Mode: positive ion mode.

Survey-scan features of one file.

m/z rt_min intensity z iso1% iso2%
471.338 15.31 1.5e1 - - -
507.458 15.31 1.5e1 - - -
542.207 15.31 1.1e1 - - -
576.546 15.31 3.9e1 - - -
580.564 15.31 3.7e1 - - -
623.616 15.31 1.9e1 - - -
514.550 15.31 1.4e1 - - -
533.376 15.31 8.1e0 - - -
241.884 15.32 2.1e1 - - -
136.025 15.32 1.4e1 - - -
504.460 15.32 1.1e1 - - -
594.582 15.33 3.8e1 - - -
610.615 15.33 3.2e1 - - -
146.979 15.33 2.6e1 - - -
660.631 15.33 2.5e1 - - -
117.963 15.33 2.2e1 - - -
124.967 15.33 1.7e1 - - -
183.962 15.33 1.3e1 - - -
597.629 15.33 1.3e1 - - -
562.534 15.34 4.1e1 - - -
522.500 15.34 3.7e1 - - -
554.562 15.34 3.7e1 - - -
662.638 15.34 3.4e1 - - -
624.635 15.34 2.9e1 - - -
616.565 15.34 2.5e1 - - -
664.662 15.34 2.0e1 - - -
371.104 15.34 1.5e1 - - -
535.495 15.35 1.8e1 - - -
656.602 15.35 1.8e1 - - -
675.624 15.35 1.3e1 - - -
543.197 15.35 8.1e0 - - -
692.695 15.36 1.4e1 - - -
246.880 15.36 1.4e1 - - -
456.448 15.36 1.4e1 - - -
582.212 15.36 1.2e1 - - -
111.960 15.36 1.1e1 - - -
453.781 15.36 3.6e1 - - -
526.536 15.36 3.3e1 - - -
620.613 15.36 3.2e1 - - -
523.502 15.36 2.4e1 - - -
113.972 15.36 1.7e1 - - -
688.657 15.36 1.5e1 - - -
170.089 15.36 7.1e0 - - -
512.508 15.37 3.5e1 - - -
620.603 15.37 2.9e1 - - -
609.623 15.37 2.0e1 - - -
495.458 15.37 1.5e1 - - -
588.544 15.38 3.6e1 - - -
623.632 15.38 2.4e1 - - -
551.536 15.38 2.3e1 - - -
509.483 15.38 1.9e1 - - -
556.576 15.38 1.7e1 - - -
125.974 15.38 1.2e1 - - -
103.954 15.39 1.6e1 - - -
647.622 15.39 1.5e1 - - -
493.459 15.39 1.1e1 - - -
649.646 15.40 1.6e1 - - -
142.990 15.41 3.6e1 - - -
508.483 15.41 3.5e1 - - -
593.570 15.41 2.0e1 - - -
452.397 15.41 1.8e1 - - -
673.630 15.41 1.4e1 - - -
109.518 15.41 8.1e0 - - -
552.539 15.42 4.4e1 - - -
606.604 15.42 4.2e1 - - -
610.604 15.42 3.3e1 - - -
138.975 15.42 3.1e1 - - -
619.593 15.42 2.2e1 - - -
512.522 15.42 3.6e1 - - -
490.429 15.42 1.5e1 - - -
154.972 15.42 1.5e1 - - -
112.962 15.42 1.0e1 - - -
578.565 15.43 5.1e1 - - -
550.528 15.43 5.0e1 - - -
522.506 15.43 4.1e1 - - -
608.592 15.43 4.1e1 - - -
539.532 15.43 2.6e1 - - -
541.548 15.43 2.3e1 - - -
716.199 15.43 8.1e0 - - -
606.585 15.44 4.0e1 - - -
146.985 15.44 3.7e1 - - -
506.463 15.44 2.5e1 - - -
576.557 15.45 4.6e1 - - -
592.570 15.45 4.5e1 - - -
636.638 15.45 3.5e1 - - -
591.558 15.45 2.8e1 - - -
113.963 15.45 1.9e1 - - -
101.966 15.45 1.3e1 - - -
145.959 15.46 5.0e1 - - -
535.499 15.46 2.4e1 - - -
286.911 15.46 2.3e1 - - -
617.591 15.46 1.8e1 - - -
124.969 15.46 1.1e1 - - -
690.686 15.47 2.0e1 - - -
625.641 15.47 1.9e1 - - -
700.669 15.47 1.8e1 - - -
188.983 15.47 1.3e1 - - -
524.516 15.47 4.3e1 - - -
632.606 15.47 4.2e1 - - -
510.491 15.47 3.9e1 - - -
245.884 15.47 3.8e1 - - -
142.994 15.47 3.6e1 - - -
582.586 15.47 3.5e1 - - -
650.657 15.47 3.1e1 - - -
565.548 15.47 3.0e1 - - -
482.460 15.47 2.6e1 - - -
313.906 15.47 1.4e1 - - -
566.549 15.48 4.7e1 - - -
554.567 15.48 3.7e1 - - -
581.574 15.48 2.6e1 - - -
521.482 15.48 2.0e1 - - -
518.463 15.48 2.0e1 - - -
589.538 15.48 2.0e1 - - -
526.416 15.48 1.1e1 - - -
546.500 15.49 3.2e1 - - -
117.963 15.49 2.2e1 - - -
680.699 15.49 1.8e1 - - -
595.595 15.49 1.8e1 - - -
592.580 15.50 4.5e1 - - -
510.500 15.50 3.7e1 - - -
662.659 15.50 3.2e1 - - -
623.624 15.50 2.9e1 - - -
633.617 15.50 1.7e1 - - -
609.334 15.50 1.6e1 - - -
521.489 15.50 1.5e1 - - -
629.581 15.50 1.4e1 - - -
657.622 15.50 9.9e0 - - -
186.980 15.51 4.7e1 - - -
506.471 15.51 2.2e1 - - -
182.194 15.51 1.9e1 - - -
558.489 15.51 1.8e1 - - -
494.824 15.51 1.8e1 - - -
112.086 15.51 1.5e1 - - -
570.598 15.51 1.4e1 - - -
102.126 15.51 1.4e1 - - -
514.541 15.51 1.4e1 - - -
580.583 15.52 4.7e1 - - -
582.602 15.52 2.9e1 - - -
313.898 15.52 2.2e1 - - -
686.658 15.52 2.1e1 - - -
535.505 15.52 2.1e1 - - -
528.555 15.52 2.0e1 - - -
559.498 15.52 1.7e1 - - -
668.634 15.52 1.5e1 - - -
149.023 15.52 9.8e0 - - -
522.505 15.53 3.9e1 - - -
115.964 15.53 3.5e1 - - -
648.637 15.53 3.3e1 - - -
551.527 15.53 3.3e1 - - -
616.568 15.53 3.2e1 - - -
586.535 15.53 2.5e1 - - -
484.478 15.53 2.4e1 - - -
352.320 15.53 9.1e0 - - -
576.545 15.53 5.1e1 - - -
634.617 15.53 4.4e1 - - -
534.495 15.53 3.4e1 - - -
664.655 15.53 3.1e1 - - -
607.595 15.53 2.3e1 - - -
611.633 15.53 1.7e1 - - -
631.577 15.53 1.5e1 - - -
624.621 15.54 3.6e1 - - -
142.989 15.54 3.6e1 - - -
637.637 15.54 2.2e1 - - -
385.291 15.54 2.1e1 - - -
494.473 15.54 2.1e1 - - -
244.885 15.54 2.1e1 - - -
661.628 15.54 1.4e1 - - -
693.714 15.54 1.2e1 - - -
513.515 15.54 1.1e1 - - -
608.606 15.55 4.8e1 - - -
508.484 15.55 2.8e1 - - -
597.608 15.55 1.6e1 - - -
627.650 15.55 7.1e0 - - -
145.956 15.56 4.3e1 - - -
524.507 15.56 4.3e1 - - -
600.553 15.56 2.8e1 - - -
663.668 15.56 1.5e1 - - -
285.912 15.56 1.3e1 - - -
731.662 15.56 1.2e1 - - -
496.466 15.57 3.0e1 - - -
498.505 15.57 2.5e1 - - -
468.441 15.57 2.2e1 - - -
678.689 15.57 2.1e1 - - -
751.517 15.57 1.5e1 - - -
497.486 15.57 1.3e1 - - -
655.566 15.57 9.8e0 - - -
630.589 15.58 3.0e1 - - -
165.993 15.58 2.6e1 - - -
609.614 15.58 2.4e1 - - -
589.542 15.58 2.4e1 - - -
581.564 15.58 2.2e1 - - -
651.650 15.58 2.0e1 - - -
508.266 15.58 1.3e1 - - -
716.189 15.58 1.2e1 - - -
247.880 15.58 8.1e0 - - -
554.559 15.58 4.9e1 - - -
562.530 15.58 4.8e1 1 57 -
524.515 15.58 4.7e1 - - -
101.507 15.58 3.5e1 - - -
575.537 15.58 2.0e1 - - -
